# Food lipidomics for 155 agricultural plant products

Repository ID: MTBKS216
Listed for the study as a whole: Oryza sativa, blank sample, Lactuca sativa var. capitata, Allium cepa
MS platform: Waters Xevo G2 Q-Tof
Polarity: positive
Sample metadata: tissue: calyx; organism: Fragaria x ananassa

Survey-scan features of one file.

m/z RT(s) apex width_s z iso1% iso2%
181.122 76 4.6e2 2 - - -
599.409 76 3.3e2 2 - - -
490.357 76 1.2e3 7 - - -
694.369 76 9.7e2 1 - - -
207.164 76 4.3e2 1 - - -
353.264 76 4.8e2 5 - - -
520.398 76 4.7e2 3 - - -
282.114 76 3.4e2 2 - - -
511.339 76 8.3e2 5 - - -
171.150 76 7.6e2 4 - - -
491.361 76 6.1e2 2 - - -
267.171 76 4.9e2 2 - - -
210.085 76 3.5e2 1 - - -
206.079 77 1.9e3 5 - - -
167.034 77 7.8e2 3 - - -
369.226 77 5.8e2 3 - - -
455.347 77 5.4e2 3 - - -
209.081 78 1.6e3 5 - - -
490.366 78 9.2e2 6 - - -
435.332 78 4.7e2 5 - - -
472.350 78 1.1e3 6 - - -
280.160 78 7.6e2 4 - - -
872.493 78 3.3e2 3 - - -
694.401 79 6.7e2 3 - - -
282.108 79 3.9e2 4 - - -
265.144 79 1.4e3 5 - - -
171.146 79 6.4e2 3 - - -
329.228 79 5.4e2 5 - - -
150.027 79 1.2e3 5 - - -
191.069 79 6.6e2 6 - - -
167.036 79 6.0e2 4 - - -
205.155 79 4.8e2 9 - - -
316.322 81 3.7e2 7 - - -
507.246 82 1.8e3 7 - - -
480.223 82 7.9e2 4 - - -
465.126 82 7.1e2 8 - - -
190.958 82 6.5e2 16 - - -
170.128 82 6.1e2 8 - - -
173.021 83 1.9e3 7 - - -
493.227 83 1.6e3 7 - - -
518.324 83 1.6e3 11 1 26 -
149.928 83 6.3e2 7 - - -
470.156 83 5.2e2 7 - - -
391.283 83 3.5e2 8 - - -
271.244 84 8.0e2 9 - - -
520.349 86 4.7e2 5 - - -
687.366 86 3.7e2 7 - - -
407.327 87 8.1e2 6 - - -
410.314 87 4.6e2 4 - - -
599.407 87 4.4e2 10 1 55 -
409.306 88 9.5e2 6 - - -
425.339 88 3.7e2 9 1 45 -
473.360 89 1.6e3 6 - - -
207.171 89 4.4e2 2 - - -
724.457 89 3.6e2 2 - - -
643.238 89 1.2e3 3 - - -
407.335 89 6.5e2 5 - - -
436.322 89 6.0e2 3 - - -
644.226 89 4.6e2 5 - - -
443.353 89 4.3e2 5 - - -
498.305 89 4.0e2 2 - - -
642.224 89 3.9e2 3 - - -
203.182 89 3.3e2 8 - - -
497.312 89 1.1e3 6 - - -
279.231 89 1.0e3 2 - - -
438.343 89 4.1e2 2 - - -
207.157 89 4.0e2 2 - - -
515.325 89 3.8e2 3 - - -
295.227 89 1.0e3 7 - - -
261.224 89 8.8e2 2 - - -
617.398 89 5.5e2 1 - - -
533.350 90 9.7e2 4 - - -
802.537 90 4.3e2 2 - - -
470.331 90 3.6e2 2 - - -
261.216 90 8.4e2 2 - - -
657.371 90 7.9e2 2 1 35 -
335.256 90 5.7e2 6 - - -
170.132 90 4.2e2 8 - - -
267.185 90 1.3e3 6 - - -
318.298 90 9.9e2 4 - - -
469.329 90 6.8e2 3 - - -
873.489 90 5.8e2 3 - - -
712.449 90 3.6e2 2 - - -
694.457 90 3.3e2 3 - - -
443.346 91 4.9e2 2 - - -
537.301 91 1.1e3 2 - - -
497.305 91 1.1e3 4 - - -
197.000 91 7.3e2 4 - - -
149.932 91 6.5e2 7 - - -
318.302 91 8.8e2 2 - - -
171.149 91 8.3e2 6 - - -
473.346 91 5.2e2 2 - - -
574.392 91 3.9e2 2 - - -
452.278 91 3.2e2 2 - - -
188.958 92 8.3e2 16 - - -
583.391 92 5.2e2 1 - - -
243.213 92 3.5e2 2 - - -
410.266 92 5.8e2 2 - - -
268.190 92 6.7e2 5 - - -
518.329 92 4.8e2 4 - - -
758.511 92 3.4e2 2 - - -
147.931 92 1.0e3 1 - - -
169.138 92 4.5e2 2 - - -
149.024 92 4.0e2 6 - - -
758.490 92 3.3e2 3 - - -
279.237 93 4.8e2 1 - - -
437.345 93 8.1e2 3 - - -
583.418 93 6.2e2 1 - - -
111.091 93 3.8e2 2 - - -
473.343 94 7.5e2 2 - - -
712.460 94 4.2e2 2 - - -
712.471 94 5.8e2 3 1 53 -
456.347 94 5.8e2 2 - - -
546.383 94 4.7e2 3 - - -
547.388 94 3.4e2 2 - - -
147.934 94 5.9e2 2 - - -
190.959 94 5.2e2 4 - - -
873.494 94 5.0e2 2 - - -
295.222 94 4.0e2 3 - - -
518.320 94 4.4e2 2 - - -
537.293 95 1.4e3 2 - - -
456.355 95 3.4e2 3 - - -
487.341 95 6.4e2 5 - - -
601.411 95 4.8e2 2 - - -
227.200 95 3.7e2 2 - - -
546.368 95 7.0e2 5 - - -
584.420 95 5.4e2 2 - - -
261.223 96 7.1e2 3 - - -
441.334 96 3.7e2 6 - - -
335.265 96 3.5e2 1 - - -
538.306 96 7.6e2 2 - - -
301.211 96 5.1e2 4 - - -
712.475 96 5.0e2 2 - - -
268.192 96 3.7e2 2 - - -
199.171 96 4.0e2 3 - - -
181.116 96 4.0e2 1 - - -
606.439 96 4.7e2 2 - - -
584.405 96 4.0e2 1 - - -
583.417 97 1.4e3 3 - - -
439.357 97 1.5e3 4 - - -
683.915 97 3.5e2 1 - - -
661.917 97 4.8e2 1 - - -
354.266 98 9.0e2 2 - - -
469.318 98 5.4e2 2 - - -
583.411 98 1.2e3 2 - - -
639.392 98 6.3e2 3 2 99 -
284.332 98 4.9e2 3 - - -
495.348 98 1.3e3 4 - - -
301.215 98 5.2e2 8 - - -
329.236 98 5.1e2 3 - - -
329.162 98 5.0e2 2 - - -
496.343 98 4.6e2 4 - - -
499.327 98 3.2e2 3 - - -
626.431 98 6.3e2 3 - - -
471.350 98 3.4e2 2 - - -
409.348 99 1.3e3 2 - - -
190.960 99 6.9e2 14 - - -
440.354 99 4.2e2 2 - - -
582.388 99 3.5e2 2 - - -
518.344 99 3.3e2 2 - - -
330.337 99 7.6e2 2 1 29 -
149.932 99 7.3e2 13 - - -
504.395 99 5.1e2 4 - - -
329.154 99 3.5e2 6 - - -
617.878 99 4.7e2 3 - - -
289.255 99 3.5e2 3 - - -
537.286 99 8.0e2 2 - - -
149.021 99 5.3e2 2 - - -
582.399 99 4.0e2 3 - - -
595.878 100 4.4e2 3 - - -
170.130 100 6.6e2 3 - - -
595.367 100 6.4e2 3 - - -
471.344 100 6.4e2 6 - - -
573.353 100 5.5e2 4 - - -
277.218 100 5.4e2 5 - - -
967.701 100 1.8e3 4 1 50 -
968.685 100 7.4e2 6 - - -
517.350 100 5.8e2 5 - - -
193.121 100 3.6e2 3 - - -
257.226 101 5.4e2 3 - - -
1035.633 101 4.9e2 2 - - -
601.420 101 4.6e2 4 - - -
221.157 101 4.0e2 7 - - -
391.333 102 4.4e2 7 - - -
409.273 103 1.9e3 7 1 37 -
1472.988 103 1.1e3 8 - - -
249.185 103 7.9e2 8 - - -
187.151 103 6.3e2 7 - - -
203.181 103 3.9e2 7 - - -
427.357 104 1.8e3 7 1 32 -
475.378 104 6.5e2 9 - - -
478.294 104 6.4e2 5 - - -
221.152 104 3.4e2 9 - - -
538.360 105 5.6e2 8 - - -
1471.969 106 6.8e2 7 - - -
147.932 107 7.6e2 18 - - -
601.422 107 3.6e2 6 - - -
226.158 107 3.2e2 5 - - -
274.158 108 1.9e3 5 - - -
496.344 108 1.1e3 9 - - -
